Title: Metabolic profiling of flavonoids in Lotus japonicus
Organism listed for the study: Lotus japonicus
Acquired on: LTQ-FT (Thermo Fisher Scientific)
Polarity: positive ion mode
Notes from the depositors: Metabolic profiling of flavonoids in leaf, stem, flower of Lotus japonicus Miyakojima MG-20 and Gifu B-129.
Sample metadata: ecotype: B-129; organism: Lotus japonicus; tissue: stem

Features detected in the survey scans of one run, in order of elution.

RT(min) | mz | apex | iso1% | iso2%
38.48 | 489.1857 | 1.7e4 | - | -
38.48 | 486.1855 | 1.3e4 | 63 | -
38.48 | 719.2877 | 1.2e4 | 58 | -
38.48 | 1059.3327 | 1.2e4 | 91 | -
38.48 | 242.1173 | 9.6e3 | 29 | -
38.48 | 339.0922 | 9.3e3 | - | -
38.49 | 987.3352 | 1.6e4 | 64 | 30
38.49 | 933.4173 | 8.9e3 | - | -
38.51 | 665.2814 | 1.9e4 | 41 | -
38.51 | 575.1309 | 1.2e4 | - | -
38.52 | 567.7682 | 2.1e4 | 61 | -
38.52 | 543.3138 | 2.1e4 | 24 | -
38.52 | 378.5155 | 1.1e4 | 56 | -
38.52 | 521.3320 | 1.1e4 | - | -
38.54 | 820.3555 | 9.2e3 | 114 | -
38.57 | 1138.5608 | 3.2e4 | - | -
38.57 | 1137.5128 | 1.4e4 | - | -
38.57 | 568.7804 | 1.0e4 | - | -
38.59 | 665.1711 | 1.6e4 | - | -
38.61 | 336.1837 | 1.2e4 | - | -
38.61 | 656.2546 | 9.8e3 | 33 | -
38.62 | 607.7668 | 3.0e4 | 63 | -
38.62 | 378.5197 | 1.0e4 | 49 | -
38.62 | 1189.4693 | 9.7e3 | - | -
38.62 | 629.3681 | 9.4e3 | - | -
38.64 | 615.3889 | 3.6e4 | 44 | -
38.64 | 1117.5417 | 2.0e4 | 56 | 21
38.64 | 683.2920 | 1.7e4 | 35 | -
38.64 | 1222.5834 | 1.6e4 | 52 | -
38.64 | 779.4570 | 1.5e4 | 57 | -
38.64 | 1154.5270 | 1.2e4 | 110 | -
38.64 | 791.4207 | 1.2e4 | 37 | -
38.64 | 1136.0538 | 9.6e3 | - | -
38.64 | 378.5234 | 8.9e3 | 58 | -
38.64 | 1214.3735 | 8.9e3 | 60 | 44
38.64 | 471.3389 | 8.8e3 | 40 | -
38.66 | 846.2658 | 2.7e4 | 35 | -
38.66 | 453.3364 | 2.4e4 | 39 | -
38.66 | 651.4101 | 2.0e4 | 38 | -
38.66 | 809.4312 | 1.2e4 | - | -
38.66 | 647.3789 | 1.1e4 | - | -
38.66 | 617.4043 | 1.1e4 | 36 | -
38.67 | 827.4420 | 3.0e4 | 45 | -
38.67 | 249.2059 | 2.3e4 | - | -
38.67 | 1173.5301 | 1.9e4 | 53 | -
38.69 | 851.2215 | 8.6e3 | - | -
38.72 | 520.2022 | 1.1e4 | - | -
38.74 | 652.2808 | 1.3e4 | - | -
38.74 | 775.2054 | 1.2e4 | 51 | -
38.74 | 405.2080 | 9.2e3 | - | -
38.74 | 619.2021 | 9.0e3 | 25 | -
38.74 | 654.2391 | 8.9e3 | - | -
38.76 | 770.2498 | 2.7e4 | 39 | -
38.76 | 459.2225 | 2.1e4 | 29 | -
38.76 | 657.2363 | 1.9e4 | 34 | -
38.80 | 875.2600 | 2.7e4 | 43 | -
38.80 | 890.2684 | 2.3e4 | 38 | -
38.80 | 868.2864 | 1.8e4 | 43 | -
38.82 | 614.1713 | 9.0e3 | - | -
38.83 | 271.1878 | 3.3e4 | - | -
38.83 | 1333.5865 | 3.1e4 | 84 | 33
38.83 | 729.2749 | 1.7e4 | 46 | -
38.83 | 344.6400 | 1.4e4 | 37 | -
38.83 | 1355.5680 | 1.2e4 | 70 | -
38.83 | 222.4308 | 1.0e4 | 38 | -
38.83 | 1290.4432 | 1.0e4 | 64 | -
38.83 | 515.2122 | 1.0e4 | - | -
38.83 | 694.2565 | 9.2e3 | - | -
38.85 | 510.2234 | 2.1e4 | 26 | -
38.85 | 334.1488 | 1.6e4 | 32 | -
38.85 | 686.2708 | 1.6e4 | 80 | -
38.85 | 1275.5667 | 1.6e4 | 73 | 43
38.85 | 705.2449 | 1.6e4 | 30 | -
38.87 | 721.2165 | 3.7e4 | 38 | -
38.87 | 222.4343 | 2.3e4 | 38 | -
38.87 | 222.4331 | 2.1e4 | 42 | -
38.87 | 1273.4909 | 1.2e4 | 62 | -
38.87 | 711.2613 | 1.1e4 | - | -
38.88 | 222.4318 | 2.0e4 | 43 | -
38.88 | 885.3154 | 1.5e4 | 41 | -
38.88 | 733.2057 | 1.5e4 | - | -
38.88 | 833.2131 | 1.2e4 | 35 | -
38.88 | 635.2710 | 1.0e4 | - | -
38.90 | 249.2059 | 2.2e4 | - | -
38.90 | 1007.3383 | 9.8e3 | - | -
38.90 | 539.1759 | 9.5e3 | - | -
38.93 | 1230.4231 | 1.9e4 | 75 | 25
38.93 | 1235.3776 | 1.8e4 | 53 | 27
38.93 | 1215.4749 | 1.6e4 | 72 | 34
38.93 | 692.3488 | 1.4e4 | 36 | -
38.93 | 1222.5845 | 9.8e3 | 57 | -
38.95 | 235.1803 | 2.5e4 | 17 | -
38.95 | 380.0321 | 1.6e4 | - | -
38.95 | 541.1708 | 1.0e4 | 29 | -
38.95 | 702.1481 | 9.6e3 | - | -
38.95 | 314.5924 | 9.4e3 | 32 | -
38.96 | 294.5962 | 3.0e4 | 23 | -
38.96 | 681.2764 | 2.8e4 | - | -
38.96 | 312.1148 | 2.4e4 | 27 | -
38.96 | 1147.3833 | 2.3e4 | 75 | -
